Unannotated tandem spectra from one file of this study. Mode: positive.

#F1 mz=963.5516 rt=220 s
strong (>30%): 85.029 145.050

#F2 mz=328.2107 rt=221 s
strong (>30%): 328.211
medium (5-30%): 323.177

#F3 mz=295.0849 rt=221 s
strong (>30%): 92.028 234.988

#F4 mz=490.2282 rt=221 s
strong (>30%): 85.029 149.097

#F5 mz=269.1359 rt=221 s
strong (>30%): 269.136

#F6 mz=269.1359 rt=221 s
strong (>30%): 269.135

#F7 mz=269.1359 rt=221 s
strong (>30%): 269.135
medium (5-30%): 92.030

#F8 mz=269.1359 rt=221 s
strong (>30%): 269.136
medium (5-30%): 92.027

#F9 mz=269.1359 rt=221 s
strong (>30%): 269.135
medium (5-30%): 146.945

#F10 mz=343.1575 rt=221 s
strong (>30%): 343.158

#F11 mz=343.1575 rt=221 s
strong (>30%): 79.022 187.113 201.127 229.124 247.133
medium (5-30%): 92.030

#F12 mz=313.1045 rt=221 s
strong (>30%): 313.104

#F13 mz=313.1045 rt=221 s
strong (>30%): 79.022 235.090
medium (5-30%): 92.028 244.096

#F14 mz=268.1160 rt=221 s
strong (>30%): 221.190 239.201 268.116
medium (5-30%): 222.193 240.204

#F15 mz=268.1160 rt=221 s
strong (>30%): 79.022 81.070 98.975 116.986 135.117 157.088 158.996 177.006 229.109

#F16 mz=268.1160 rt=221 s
strong (>30%): 79.022 81.070 92.029 98.975 177.007 229.109

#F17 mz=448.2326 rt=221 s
strong (>30%): 128.070 448.233

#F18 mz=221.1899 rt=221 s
strong (>30%): 221.190

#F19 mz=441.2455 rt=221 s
strong (>30%): 441.246
medium (5-30%): 92.029

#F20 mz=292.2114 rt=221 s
strong (>30%): 176.008 204.000 219.972 240.987 256.959 273.962
medium (5-30%): 162.973 167.012 177.006 191.977 195.948 219.010 221.005 223.943 236.975 241.990 242.983 245.026 247.004 251.164 255.962 264.970 274.097 275.958 282.014
weak (<5%): 171.993 178.945 180.044 195.023 199.988 208.980 217.014 225.010 257.961 258.955 260.998

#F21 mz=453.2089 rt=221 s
strong (>30%): 453.209
medium (5-30%): 273.147

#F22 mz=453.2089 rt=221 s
strong (>30%): 453.208

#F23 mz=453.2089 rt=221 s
strong (>30%): 453.209

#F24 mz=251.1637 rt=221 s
strong (>30%): 251.164

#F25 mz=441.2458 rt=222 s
strong (>30%): 441.246

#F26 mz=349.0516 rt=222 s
strong (>30%): 203.179 349.052
medium (5-30%): 204.182

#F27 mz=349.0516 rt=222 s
strong (>30%): 159.006 289.048
medium (5-30%): 228.961 270.955

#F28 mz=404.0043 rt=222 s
strong (>30%): 359.007 404.004
medium (5-30%): 322.019 343.034

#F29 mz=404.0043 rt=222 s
strong (>30%): 92.029 131.049 325.990
medium (5-30%): 55.935

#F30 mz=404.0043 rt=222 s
strong (>30%): 92.030 325.990
medium (5-30%): 55.935 131.049

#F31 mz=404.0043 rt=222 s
strong (>30%): 92.026 325.991

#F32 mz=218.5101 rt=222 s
strong (>30%): 218.510

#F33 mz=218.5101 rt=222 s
strong (>30%): 159.007
medium (5-30%): 61.011 133.959 200.999
weak (<5%): 78.014 131.049 132.961 148.956 151.970 157.010 182.023 194.961 195.960

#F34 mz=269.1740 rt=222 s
strong (>30%): 209.081 269.174

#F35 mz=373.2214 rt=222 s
strong (>30%): 373.221

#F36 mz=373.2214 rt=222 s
strong (>30%): 99.080 211.169
medium (5-30%): 193.158 313.884

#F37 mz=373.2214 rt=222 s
strong (>30%): 92.028 99.080 211.168 225.885 313.885

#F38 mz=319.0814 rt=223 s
strong (>30%): 319.081
medium (5-30%): 277.545 296.039 315.087

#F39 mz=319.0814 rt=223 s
strong (>30%): 84.960 162.974 180.984 240.988
medium (5-30%): 102.970 183.029 198.995 319.081
weak (<5%): 163.039 204.001

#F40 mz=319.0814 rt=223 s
strong (>30%): 84.960 162.974 180.984 240.988
medium (5-30%): 102.970 183.029 198.995 319.081
weak (<5%): 204.000 258.998
